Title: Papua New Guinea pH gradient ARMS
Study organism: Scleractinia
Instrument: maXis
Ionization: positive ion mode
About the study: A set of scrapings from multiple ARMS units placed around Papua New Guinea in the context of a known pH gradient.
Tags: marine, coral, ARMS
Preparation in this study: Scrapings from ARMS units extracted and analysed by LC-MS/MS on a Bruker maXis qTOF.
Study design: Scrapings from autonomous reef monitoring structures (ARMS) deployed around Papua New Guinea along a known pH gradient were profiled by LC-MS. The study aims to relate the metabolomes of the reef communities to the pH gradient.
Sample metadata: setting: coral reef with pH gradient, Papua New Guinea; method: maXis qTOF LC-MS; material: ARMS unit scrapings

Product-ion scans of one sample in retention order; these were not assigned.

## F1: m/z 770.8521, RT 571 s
Ion m/z,rel_int
158.9615,14
226.9500,100
235.2192,12
301.2136,13
307.2163,22
315.1989,13
337.9180,13
349.2651,13
357.2061,15
362.9233,64
362.9918,14
417.2977,17
430.9101,56
431.9090,12
437.5342,15
467.3163,16
472.8812,12
498.9057,25
533.1866,14
583.8528,13
633.4053,13
688.3597,12

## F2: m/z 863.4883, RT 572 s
Ion m/z,rel_int
164.9187,16
226.9521,30
242.9243,15
258.0672,13
263.1175,12
362.9290,16
388.8268,12
404.9346,12
430.8961,16
482.2334,11
526.8317,16
585.2819,11
591.3566,13
656.4739,11
669.3455,13
795.4882,100
795.6149,13
796.5050,55
797.4930,24
798.5071,12
818.4655,19
819.5165,19

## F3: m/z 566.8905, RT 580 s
Ion m/z,rel_int
135.1154,6
143.0786,6
150.1020,6
158.9627,32
173.1313,5
185.1277,10
197.0737,6
198.1311,5
226.9498,100
227.9486,11
235.1514,7
253.1872,6
255.1957,7
263.1736,6
293.9333,6
295.1425,6
362.8531,5
362.9375,6
391.7092,7
431.1418,6
499.2262,6
565.3873,6

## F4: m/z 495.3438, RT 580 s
Ion m/z,rel_int
107.9672,13
127.0436,11
149.1307,15
158.1785,10
158.9620,100
200.9396,11
226.9500,54
235.1317,11
243.0835,13
244.8336,13
249.1342,12
288.9254,12
339.2341,12
427.3072,9
436.2355,13
478.2796,10
478.4102,15
492.5651,22
493.2853,9
493.3340,9
493.4577,13
495.3411,46

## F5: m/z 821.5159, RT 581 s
Ion m/z,rel_int
134.9996,15
158.9595,12
200.9422,15
226.9497,26
253.1838,12
265.9721,15
325.2752,11
336.9286,11
352.0988,14
362.2843,12
388.2188,12
393.2859,12
425.3713,13
447.9011,11
479.8717,13
502.8653,12
517.2662,12
519.3005,12
566.8937,14
736.5522,12
751.5296,11
821.5127,100

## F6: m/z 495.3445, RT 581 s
Ion m/z,rel_int
90.9757,24
158.9623,100
223.2077,17
226.9493,78
254.2838,16
258.2777,23
260.0733,16
262.8570,25
288.9657,16
333.2743,15
361.9473,13
383.2041,14
390.2410,19
407.3457,21
421.2275,18
426.8009,16
433.3095,12
449.2331,15
492.2952,14
492.5596,14
493.3263,15
493.5545,17

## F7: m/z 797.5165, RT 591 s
Ion m/z,rel_int
137.1362,9
158.9653,8
184.0756,8
207.1119,9
216.9235,7
217.1141,7
226.9527,20
250.1511,7
294.9387,7
375.9323,7
393.2881,7
407.2476,8
430.9398,10
434.2819,7
442.2940,8
456.8307,7
493.2832,8
531.8779,8
545.2951,7
546.3366,9
732.3763,8
797.5189,100

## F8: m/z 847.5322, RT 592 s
Ion m/z,rel_int
131.9878,12
158.9635,11
226.9491,45
265.9612,12
393.3010,11
417.2596,11
430.9144,25
437.8881,11
466.5260,23
466.5591,11
472.9131,14
474.8916,11
507.2544,12
514.8579,14
561.4355,12
584.2845,12
608.8849,17
624.8553,13
643.4030,12
713.3367,12
719.8362,11
847.5297,100

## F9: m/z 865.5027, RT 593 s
Ion m/z,rel_int
129.9857,10
173.0164,9
226.9495,15
294.9276,11
336.9293,10
352.8770,10
371.2383,12
391.9108,10
392.9319,11
430.9103,14
465.2263,10
472.9030,9
522.5999,9
545.2885,11
562.7283,9
677.8521,10
797.3984,14
797.5114,100
798.5181,34
799.5201,14
819.4738,10
819.5106,27

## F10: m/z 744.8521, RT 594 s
Ion m/z,rel_int
158.9626,38
216.9236,24
226.9519,68
265.9589,39
287.0491,22
336.9268,43
337.9483,27
362.9279,51
402.2988,25
404.9179,87
430.9183,30
472.9068,100
473.9066,23
487.2595,23
515.8943,23
540.8855,46
605.9244,25
608.8777,56
676.5720,24
742.4919,25
742.5377,32
743.3076,22

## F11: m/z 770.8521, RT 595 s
Ion m/z,rel_int
90.9775,6
158.9652,18
174.9422,6
200.9587,5
217.1008,5
226.9532,100
227.7949,5
227.9511,5
294.9431,32
362.8040,6
362.9276,56
363.9288,10
393.2946,6
430.9195,30
433.9322,7
498.8315,6
498.9095,13
499.9081,5
566.9010,8
594.5136,5
705.4715,6
728.6587,7

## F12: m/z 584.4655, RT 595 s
Ion m/z,rel_int
129.9892,5
158.9658,6
175.9465,6
200.9519,6
221.9752,9
224.1394,10
226.9524,18
227.9560,7
242.1438,6
242.9290,5
243.9436,7
243.9714,7
265.9604,6
288.0825,6
342.3313,6
351.2520,6
362.9519,8
539.3615,7
582.5881,6
582.8282,6
582.9052,6
584.4681,100

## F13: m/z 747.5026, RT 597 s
Ion m/z,rel_int
129.9885,9
158.9644,14
200.9485,55
226.9467,12
241.0630,9
270.9678,9
308.8951,10
336.9258,48
362.9350,10
367.2434,9
381.3001,10
386.0638,10
404.9125,19
469.2708,10
488.8647,10
493.2695,12
495.2882,10
582.8685,10
611.0304,10
743.5869,11
744.5750,16
747.5062,100

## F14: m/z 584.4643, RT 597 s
Ion m/z,rel_int
107.0475,22
155.8329,17
158.9618,32
163.1489,17
175.0282,16
175.9513,15
187.1043,19
193.0813,17
200.9541,26
209.1191,18
224.1400,29
226.9496,55
227.9560,19
242.9258,16
243.9345,29
294.9493,16
313.9914,17
342.3369,16
406.3227,15
496.1035,15
551.3215,18
584.4681,100

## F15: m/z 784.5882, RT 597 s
Ion m/z,rel_int
158.9673,15
160.9751,9
188.0556,9
200.9512,9
226.1028,9
226.9514,24
239.9765,13
242.9226,11
242.9454,10
305.9744,9
309.9980,10
378.9114,26
393.2954,10
418.9257,9
444.9243,9
479.3451,9
514.9125,10
515.9308,12
558.8707,10
615.8858,12
729.4664,9
784.5929,100

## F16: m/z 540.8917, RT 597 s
Ion m/z,rel_int
173.0852,11
197.9783,11
200.9511,100
201.0706,8
201.9610,10
216.9179,11
226.9509,41
268.9343,11
270.9831,9
294.9323,11
300.2951,11
302.3092,11
336.9286,16
337.9437,12
338.9466,12
376.7435,9
378.9409,10
379.9207,10
404.9132,10
476.4822,9
534.6085,8
538.2639,12

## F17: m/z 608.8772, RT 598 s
Ion m/z,rel_int
129.9884,6
135.1015,8
142.9400,8
158.9623,12
197.9740,7
200.9491,100
201.9523,11
202.9504,6
226.9493,20
243.9437,6
245.0640,7
267.0621,6
269.9482,6
270.9707,7
321.1856,7
336.9288,14
342.8800,7
385.8503,6
451.8736,6
465.1695,6
532.2104,6
546.3106,6

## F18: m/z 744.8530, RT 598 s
Ion m/z,rel_int
134.9997,17
184.0720,24
200.9510,82
201.0552,33
226.9504,34
227.9606,20
265.9591,51
294.9413,19
313.2598,18
336.9283,77
362.9288,24
404.9212,100
446.8868,26
460.3275,19
472.8971,46
475.3200,22
481.5494,21
497.3423,28
515.8959,18
540.8123,19
742.5331,20
742.6156,19

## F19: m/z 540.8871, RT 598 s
Ion m/z,rel_int
129.9878,17
135.0078,22
144.9294,14
158.9605,69
200.9504,100
224.1306,16
226.9508,15
227.9515,17
239.9627,14
242.9252,21
243.9313,14
265.9650,20
268.9583,18
314.2963,14
318.8643,14
336.9282,17
357.2564,14
439.2375,19
537.6050,16
538.4128,19
538.5606,14
539.3368,17

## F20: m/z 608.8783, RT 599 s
Ion m/z,rel_int
129.9902,13
157.1043,12
158.9649,28
193.1210,11
200.9513,100
202.9507,10
226.9510,13
227.9520,9
235.1412,9
243.9494,14
265.9596,17
268.9491,13
298.9227,8
304.3043,12
325.1288,8
328.1898,11
378.9107,10
404.9161,17
430.9110,13
502.8933,8
514.8893,10
606.4243,11

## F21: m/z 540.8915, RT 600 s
Ion m/z,rel_int
135.0057,10
151.0742,11
158.9682,10
161.0249,12
198.9587,13
200.9510,100
221.9701,10
226.9485,13
266.2890,12
275.2620,10
314.3129,11
315.3669,11
321.1398,10
324.0280,11
341.2500,13
367.2379,11
384.2576,12
385.1945,11
404.3116,11
430.2408,10
475.3296,11
477.2233,13

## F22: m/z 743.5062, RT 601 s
Ion m/z,rel_int
150.1283,7
200.9475,9
226.8793,8
226.9501,17
227.9568,6
228.9532,6
232.9144,8
265.9575,14
266.9656,9
268.9411,8
279.1009,6
333.2915,9
336.9256,12
404.9116,14
430.9119,8
472.9054,6
476.4386,8
514.9318,8
545.4579,7
739.0370,7
741.5454,12
743.5010,100

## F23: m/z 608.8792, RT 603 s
Ion m/z,rel_int
129.9865,32
135.0019,20
142.9404,35
149.0504,15
166.9213,15
200.9497,100
206.0781,16
208.1087,28
211.1371,16
226.9480,22
242.9281,20
263.2540,24
265.9600,15
266.9643,15
324.3174,33
336.9217,16
346.1526,15
374.2226,16
378.9089,20
433.4337,16
542.3737,24
562.4623,18

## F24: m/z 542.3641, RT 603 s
Ion m/z,rel_int
114.9817,14
150.9079,12
184.8887,13
200.9515,80
202.9564,16
226.9481,15
227.1045,88
228.1080,10
230.1055,10
243.9394,14
258.1326,15
270.1131,28
284.0045,10
316.3006,11
338.2463,16
339.2370,12
430.2336,27
431.2397,12
431.2683,12
432.2372,10
513.3596,12
542.3635,100

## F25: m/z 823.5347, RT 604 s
Ion m/z,rel_int
135.1168,16
136.1168,14
158.9607,24
174.0808,17
211.0711,17
213.1232,18
226.9504,60
227.1804,15
263.1707,15
271.1107,14
336.9339,15
357.2382,18
393.2277,15
430.2998,15
430.9183,16
515.8923,16
608.8798,16
621.3690,20
622.3649,21
759.4249,16
819.5370,17
823.5308,100

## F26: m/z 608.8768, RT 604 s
Ion m/z,rel_int
200.9497,100
201.9483,16
226.9471,25
243.9377,15
265.9610,22
270.9681,13
276.2006,14
288.1787,12
329.2471,14
336.9226,43
356.1144,17
362.9174,18
389.2321,12
401.9375,19
404.9107,67
415.2698,13
455.0148,14
495.2594,15
542.3749,20
543.3534,13
571.3819,12
578.4587,14

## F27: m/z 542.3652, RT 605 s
Ion m/z,rel_int
129.9917,7
151.0684,8
160.9658,9
174.9357,8
175.0342,8
200.9483,100
226.9450,11
227.1018,8
228.1068,15
230.9319,7
268.9379,7
270.1072,7
270.9681,7
296.2910,8
362.9272,9
370.2011,7
392.1446,8
430.2294,15
432.2189,9
539.8476,8
540.3934,8
542.3586,37

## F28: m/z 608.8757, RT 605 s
Ion m/z,rel_int
90.9780,9
107.9625,12
129.9835,12
150.1257,11
158.9630,20
200.9496,100
201.9579,11
202.9494,9
226.9459,16
235.1427,12
252.8694,10
260.9300,9
270.9720,10
326.3408,10
336.9225,19
342.3412,10
370.2777,15
404.9193,12
415.2753,10
518.3873,11
542.5329,11
606.3641,13

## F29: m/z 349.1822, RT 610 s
Ion m/z,rel_int
112.9404,12
125.0612,9
133.1009,10
137.0677,9
286.1106,7
291.1620,13
311.1180,6
349.1783,100

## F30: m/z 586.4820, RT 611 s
Ion m/z,rel_int
139.1141,11
143.0879,16
147.1129,14
158.9637,42
160.1166,12
175.9549,14
199.1266,12
200.9484,14
219.1086,15
226.9483,72
227.9604,28
243.9413,27
244.9268,16
277.1925,14
311.2866,13
343.3332,13
361.2660,14
366.1698,14
378.9072,12
449.1950,12
496.2640,16
586.4783,100
